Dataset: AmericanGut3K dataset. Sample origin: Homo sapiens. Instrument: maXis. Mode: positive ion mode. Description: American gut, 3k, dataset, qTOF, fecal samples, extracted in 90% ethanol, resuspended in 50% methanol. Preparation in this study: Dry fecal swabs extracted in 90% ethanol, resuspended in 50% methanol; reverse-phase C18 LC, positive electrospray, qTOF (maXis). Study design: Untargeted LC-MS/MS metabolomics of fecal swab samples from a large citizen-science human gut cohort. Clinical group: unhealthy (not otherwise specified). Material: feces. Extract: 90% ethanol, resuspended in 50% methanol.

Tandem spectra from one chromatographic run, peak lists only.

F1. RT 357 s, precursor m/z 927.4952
peak_mz,RelativeIntensity
89.059,5
687.351,4
807.544,13
808.544,6
825.552,19
826.559,49
827.563,20
828.553,5
847.606,9
848.614,8
867.400,7
924.427,4
925.440,20
927.492,100

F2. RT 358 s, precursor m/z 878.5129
peak_mz,RelativeIntensity
133.087,3
777.568,3
778.576,3
781.528,100
782.535,47
783.535,11
784.544,4
803.581,2
861.484,3

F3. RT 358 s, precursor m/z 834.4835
peak_mz,RelativeIntensity
89.058,3
143.087,3
279.208,2
719.484,2
737.503,100
738.504,35
739.509,11
740.508,2
759.548,4

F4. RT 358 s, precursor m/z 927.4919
peak_mz,RelativeIntensity
87.043,4
133.087,6
177.111,4
807.546,6
808.550,6
825.559,11
826.560,50
827.562,22
828.568,4
847.597,13
867.393,5
923.547,4
925.437,21
927.496,100

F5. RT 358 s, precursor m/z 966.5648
peak_mz,RelativeIntensity
89.056,2
177.114,3
851.568,2
852.568,2
865.622,11
866.625,3
869.493,5
869.579,100
870.586,47
871.584,15
891.609,3
891.640,4
945.580,2
949.540,3

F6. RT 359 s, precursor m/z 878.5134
peak_mz,RelativeIntensity
89.059,2
133.086,2
177.116,2
519.266,2
763.522,3
777.571,6
781.529,100
782.533,52
783.535,18
784.537,2
803.569,4
862.491,3

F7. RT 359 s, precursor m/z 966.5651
peak_mz,RelativeIntensity
177.119,5
538.784,2
851.567,2
864.625,2
865.629,7
869.584,100
870.584,41
871.583,15
872.588,3
885.556,2
891.625,4
949.523,2

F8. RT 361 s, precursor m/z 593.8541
peak_mz,RelativeIntensity
89.060,100
133.089,47
177.110,25
221.138,26
289.215,26
297.243,36
551.394,31
551.900,29
553.878,45
554.379,30
554.877,25
556.351,61
556.852,59
591.378,53

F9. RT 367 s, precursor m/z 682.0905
peak_mz,RelativeIntensity
89.060,75
133.086,100
144.079,19
166.089,19
177.114,54
221.140,23
247.204,22
291.233,33
407.205,20
451.232,20
495.264,26
680.100,36
680.438,60
682.085,77

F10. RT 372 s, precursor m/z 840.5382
peak_mz,RelativeIntensity
89.059,2
133.085,2
227.199,3
228.205,3
639.357,3
836.588,2
837.503,10
837.583,2
838.005,10
838.507,4
839.007,3
840.538,100

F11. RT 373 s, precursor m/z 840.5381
peak_mz,RelativeIntensity
89.059,2
133.086,2
227.201,4
228.205,3
229.208,2
639.360,2
836.586,2
837.503,5
838.003,6
838.509,3
839.004,1
840.538,100

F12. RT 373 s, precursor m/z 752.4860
peak_mz,RelativeIntensity
89.060,2
133.086,2
227.201,2
228.204,2
551.306,3
749.449,3
749.954,3
750.459,2
752.485,100
